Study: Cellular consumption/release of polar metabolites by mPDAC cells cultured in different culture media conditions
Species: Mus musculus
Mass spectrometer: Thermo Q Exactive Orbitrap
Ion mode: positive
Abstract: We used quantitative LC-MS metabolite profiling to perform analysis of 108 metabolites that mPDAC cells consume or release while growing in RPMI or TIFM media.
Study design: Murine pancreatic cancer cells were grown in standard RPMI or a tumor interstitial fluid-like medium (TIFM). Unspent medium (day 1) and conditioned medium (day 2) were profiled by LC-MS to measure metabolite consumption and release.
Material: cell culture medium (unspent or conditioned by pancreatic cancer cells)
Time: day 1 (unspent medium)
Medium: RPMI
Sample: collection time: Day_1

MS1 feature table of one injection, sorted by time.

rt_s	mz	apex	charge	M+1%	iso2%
248	386.327	6.5e4	-	-	-
248	264.963	5.6e4	-	-	-
248	350.413	5.5e4	-	-	-
248	278.154	5.3e4	-	-	-
248	85.212	5.0e4	-	-	-
248	155.118	4.7e4	-	-	-
248	138.049	4.7e4	-	-	-
248	133.074	4.2e4	-	-	-
248	107.608	4.2e4	-	-	-
248	94.785	4.1e4	-	-	-
249	216.160	9.8e4	-	-	-
249	424.076	8.1e4	-	-	-
249	297.218	5.8e4	-	-	-
249	150.055	4.9e4	-	-	-
249	224.133	4.9e4	-	-	-
249	118.123	4.8e4	-	-	-
249	155.082	4.4e4	-	-	-
251	170.104	2.2e5	-	-	-
251	377.146	1.4e5	-	-	-
251	138.067	5.6e4	-	-	-
252	121.040	3.2e5	-	-	-
252	168.066	1.1e5	-	-	-
252	233.114	7.9e4	-	-	-
252	205.091	7.8e4	-	-	-
252	195.077	5.4e4	-	-	-
252	201.112	5.2e4	-	-	-
252	258.147	5.1e4	-	-	-
252	188.958	4.2e4	-	-	-
253	168.150	7.8e4	-	-	-
253	326.197	5.0e4	-	-	-
253	277.096	4.0e4	-	-	-
254	176.092	8.5e4	-	-	-
254	262.125	6.4e4	-	-	-
254	89.079	4.5e4	-	-	-
254	546.401	4.5e4	-	-	-
254	260.129	4.4e4	-	-	-
255	165.105	1.6e5	-	-	-
255	232.155	6.6e4	-	-	-
255	164.092	6.2e4	-	-	-
255	220.064	5.0e4	-	-	-
